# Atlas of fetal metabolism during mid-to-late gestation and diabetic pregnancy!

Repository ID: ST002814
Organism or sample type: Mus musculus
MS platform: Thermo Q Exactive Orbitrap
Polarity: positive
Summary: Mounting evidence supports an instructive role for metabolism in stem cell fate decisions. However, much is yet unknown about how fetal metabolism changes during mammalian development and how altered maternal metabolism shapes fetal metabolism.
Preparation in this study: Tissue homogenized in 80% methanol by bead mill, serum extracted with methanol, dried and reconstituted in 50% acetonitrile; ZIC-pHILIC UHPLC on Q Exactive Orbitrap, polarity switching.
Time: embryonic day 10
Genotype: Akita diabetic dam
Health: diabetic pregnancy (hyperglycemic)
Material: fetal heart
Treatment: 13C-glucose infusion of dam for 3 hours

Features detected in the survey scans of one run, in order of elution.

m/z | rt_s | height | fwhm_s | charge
212.139 | 11 | 1.8e4 | 51 | -
327.078 | 18 | 4.7e3 | 31 | -
212.126 | 25 | 3.2e4 | 37 | -
393.286 | 25 | 4.9e3 | 62 | -
171.120 | 32 | 7.1e3 | 27 | -
478.029 | 32 | 4.7e3 | 65 | -
239.129 | 32 | 4.4e3 | 24 | -
240.123 | 32 | 4.1e3 | 55 | -
294.133 | 35 | 4.6e3 | 51 | -
120.973 | 35 | 4.2e3 | 20 | -
212.091 | 38 | 1.1e5 | 51 | -
212.178 | 38 | 4.2e4 | 38 | -
220.133 | 38 | 4.8e3 | 41 | -
188.958 | 38 | 4.1e3 | 27 | -
173.137 | 42 | 5.2e3 | 55 | -
104.043 | 42 | 4.1e3 | 31 | -
196.017 | 45 | 1.6e4 | 37 | -
171.090 | 45 | 7.6e3 | 38 | -
212.087 | 49 | 4.8e4 | 65 | -
366.210 | 49 | 5.4e3 | 31 | -
344.228 | 49 | 5.2e3 | 44 | -
215.139 | 49 | 4.3e3 | 48 | -
212.121 | 52 | 6.4e3 | 37 | -
210.186 | 52 | 4.6e3 | 55 | -
370.186 | 52 | 4.6e3 | 41 | -
224.092 | 52 | 4.4e3 | 31 | -
128.071 | 52 | 4.2e3 | 31 | -
212.063 | 55 | 5.2e4 | 71 | 1
234.039 | 55 | 5.6e3 | 65 | -
262.124 | 55 | 4.8e3 | 55 | -
406.203 | 55 | 3.7e3 | 27 | -
424.363 | 55 | 3.7e3 | 31 | -
388.342 | 59 | 4.4e3 | 34 | -
212.175 | 62 | 3.3e4 | 31 | -
171.121 | 62 | 6.6e3 | 34 | -
154.990 | 66 | 3.3e4 | 24 | -
257.153 | 66 | 2.9e4 | 14 | -
173.129 | 66 | 5.4e3 | 62 | -
113.060 | 66 | 5.3e3 | 55 | -
243.137 | 66 | 5.1e3 | 27 | -
210.072 | 66 | 4.9e3 | 44 | -
164.136 | 66 | 3.9e3 | 41 | -
113.964 | 69 | 1.5e4 | 31 | -
212.115 | 69 | 1.0e4 | 58 | -
399.212 | 69 | 4.7e3 | 17 | -
408.368 | 69 | 4.4e3 | 17 | -
122.097 | 69 | 4.0e3 | 20 | -
212.129 | 72 | 5.7e4 | 75 | -
128.107 | 126 | 2.4e5 | 20 | -
263.684 | 126 | 2.1e5 | 17 | -
209.138 | 126 | 1.9e5 | 33 | -
441.152 | 126 | 1.8e5 | 23 | -
331.284 | 126 | 1.8e5 | 35 | -
185.129 | 129 | 1.8e5 | 23 | -
401.337 | 131 | 2.3e5 | 44 | -
214.155 | 134 | 1.7e5 | 24 | -
192.069 | 137 | 1.7e5 | 48 | -
200.116 | 137 | 1.6e5 | 18 | -
228.121 | 137 | 1.6e5 | 39 | -
272.295 | 140 | 2.2e5 | 41 | -
282.409 | 140 | 1.8e5 | 21 | -
246.218 | 140 | 1.6e5 | 20 | -
131.070 | 140 | 1.5e5 | 39 | -
245.136 | 140 | 1.1e5 | 30 | -
198.113 | 140 | 1.0e5 | 64 | -
298.097 | 143 | 2.0e5 | 39 | -
282.401 | 143 | 2.0e5 | 27 | -
149.096 | 143 | 1.2e5 | 18 | -
152.071 | 143 | 9.1e4 | 40 | -
280.309 | 146 | 1.5e5 | 18 | -
246.134 | 146 | 1.2e5 | 36 | -
229.155 | 146 | 1.1e5 | 48 | -
224.149 | 146 | 8.6e4 | 27 | -
207.123 | 149 | 1.1e5 | 27 | -
193.107 | 149 | 1.0e5 | 33 | -
159.113 | 152 | 1.9e5 | 40 | -
175.090 | 152 | 1.4e5 | 621 | -
609.346 | 152 | 1.1e5 | 21 | -
112.076 | 152 | 9.0e4 | 37 | -
404.327 | 152 | 8.8e4 | 24 | -
210.134 | 155 | 2.1e5 | 43 | -
197.058 | 155 | 1.1e5 | 34 | -
280.208 | 155 | 1.1e5 | 24 | -
425.157 | 155 | 7.8e4 | 31 | -
153.066 | 158 | 2.4e5 | 37 | -
245.100 | 158 | 2.2e5 | 43 | -
270.155 | 158 | 1.0e5 | 40 | -
166.108 | 161 | 1.6e5 | 34 | -
103.956 | 161 | 9.6e4 | 78 | -
243.134 | 161 | 7.3e4 | 24 | -
185.098 | 161 | 6.2e4 | 24 | -
149.081 | 161 | 5.9e4 | 28 | -
237.911 | 164 | 1.7e5 | 43 | -
226.129 | 164 | 1.0e5 | 61 | -
252.181 | 164 | 6.5e4 | 25 | -
232.118 | 164 | 6.2e4 | 37 | -
135.081 | 164 | 5.5e4 | 25 | -
208.064 | 164 | 5.0e4 | 31 | -
377.346 | 164 | 4.7e4 | 21 | -
381.297 | 167 | 1.7e5 | 46 | -
155.070 | 167 | 6.6e4 | 37 | -
232.061 | 167 | 6.0e4 | 22 | -
124.112 | 167 | 5.7e4 | 24 | -
324.846 | 167 | 5.1e4 | 19 | -
237.133 | 170 | 7.6e4 | 43 | -
160.108 | 170 | 7.4e4 | 34 | -
291.191 | 170 | 7.1e4 | 31 | -
194.139 | 170 | 6.2e4 | 34 | -
254.160 | 170 | 4.7e4 | 41 | -
132.965 | 170 | 4.1e4 | 50 | -
121.040 | 173 | 2.4e5 | 40 | -
210.110 | 173 | 2.0e5 | 52 | -
385.342 | 173 | 1.7e5 | 55 | -
353.266 | 173 | 1.6e5 | 46 | -
228.269 | 173 | 1.2e5 | 40 | -
281.295 | 173 | 1.2e5 | 46 | -
138.055 | 173 | 1.1e5 | 68 | -
209.102 | 173 | 9.8e4 | 56 | -
196.118 | 173 | 8.5e4 | 28 | -
130.967 | 173 | 8.4e4 | 49 | -
85.065 | 173 | 7.9e4 | 37 | -
244.998 | 173 | 7.7e4 | 40 | -
196.094 | 173 | 7.3e4 | 34 | -
205.061 | 173 | 4.2e4 | 37 | -
176.092 | 180 | 2.3e5 | 47 | -
175.050 | 180 | 1.8e5 | 52 | -
240.102 | 180 | 1.2e5 | 50 | -
150.094 | 180 | 1.0e5 | 38 | -
432.238 | 180 | 3.1e4 | 132 | -
214.107 | 183 | 1.2e5 | 65 | -
170.081 | 183 | 7.0e4 | 54 | -
158.099 | 183 | 4.7e4 | 31 | -
178.108 | 183 | 4.6e4 | 57 | -
212.105 | 183 | 4.4e4 | 41 | -
194.048 | 183 | 3.8e4 | 34 | -
219.019 | 186 | 2.1e5 | 51 | -
317.150 | 186 | 1.6e5 | 72 | -
150.106 | 186 | 1.1e5 | 16 | -
150.134 | 186 | 1.1e5 | 31 | -
163.050 | 186 | 7.7e4 | 47 | -
241.000 | 186 | 4.9e4 | 44 | -
164.046 | 186 | 3.2e4 | 38 | -
138.092 | 186 | 2.8e4 | 41 | -
150.106 | 189 | 1.3e5 | 31 | -
111.056 | 189 | 6.0e4 | 63 | -
150.132 | 192 | 1.7e5 | 41 | -
150.161 | 192 | 1.3e5 | 38 | -
175.116 | 192 | 9.2e4 | 57 | -
212.084 | 192 | 5.4e4 | 31 | -
150.121 | 192 | 4.6e4 | 38 | -
122.024 | 192 | 4.5e4 | 28 | -
113.071 | 192 | 3.3e4 | 28 | -
221.015 | 195 | 8.1e4 | 44 | -
245.113 | 195 | 6.1e4 | 41 | -
150.107 | 198 | 1.3e5 | 35 | -
150.063 | 198 | 1.2e5 | 44 | -
208.118 | 198 | 1.1e5 | 63 | -
190.050 | 198 | 1.0e5 | 54 | -
378.071 | 198 | 8.1e4 | 54 | -
180.102 | 198 | 6.9e4 | 54 | -
150.138 | 198 | 6.1e4 | 31 | -
150.125 | 198 | 5.1e4 | 31 | -
150.087 | 198 | 4.6e4 | 28 | -
74.060 | 198 | 2.9e4 | 25 | -
479.192 | 201 | 1.4e5 | 48 | 1
150.066 | 201 | 7.9e4 | 28 | -
253.264 | 201 | 5.4e4 | 44 | -
203.111 | 201 | 5.1e4 | 60 | -
219.134 | 201 | 3.7e4 | 48 | -
268.089 | 201 | 2.8e4 | 29 | -
254.102 | 201 | 2.7e4 | 44 | -
187.058 | 201 | 2.4e4 | 25 | -
260.161 | 201 | 2.1e4 | 22 | -
740.369 | 201 | 1.9e4 | 19 | -
234.151 | 204 | 6.0e4 | 54 | -
269.101 | 204 | 5.5e4 | 41 | -
275.142 | 204 | 4.9e4 | 34 | -
453.188 | 204 | 2.9e4 | 57 | -
248.113 | 204 | 2.7e4 | 42 | -
212.075 | 204 | 2.2e4 | 23 | -
97.040 | 208 | 1.0e5 | 32 | -
250.129 | 208 | 8.3e4 | 78 | -
156.029 | 208 | 6.1e4 | 35 | -
258.074 | 208 | 4.9e4 | 57 | -
220.153 | 208 | 4.7e4 | 57 | -
271.114 | 208 | 4.7e4 | 41 | -
220.129 | 208 | 3.9e4 | 29 | -
150.100 | 208 | 3.3e4 | 32 | -
131.090 | 208 | 3.1e4 | 42 | -
206.081 | 208 | 3.0e4 | 41 | -
372.078 | 208 | 2.9e4 | 38 | -
401.248 | 208 | 2.9e4 | 60 | -
324.092 | 208 | 2.8e4 | 38 | -
118.050 | 208 | 2.8e4 | 29 | -
231.134 | 208 | 2.8e4 | 51 | -
218.056 | 208 | 2.2e4 | 23 | -
167.070 | 208 | 2.0e4 | 45 | -
295.150 | 208 | 1.7e4 | 13 | -
134.027 | 211 | 2.3e5 | 39 | -
323.181 | 211 | 6.3e4 | 54 | -
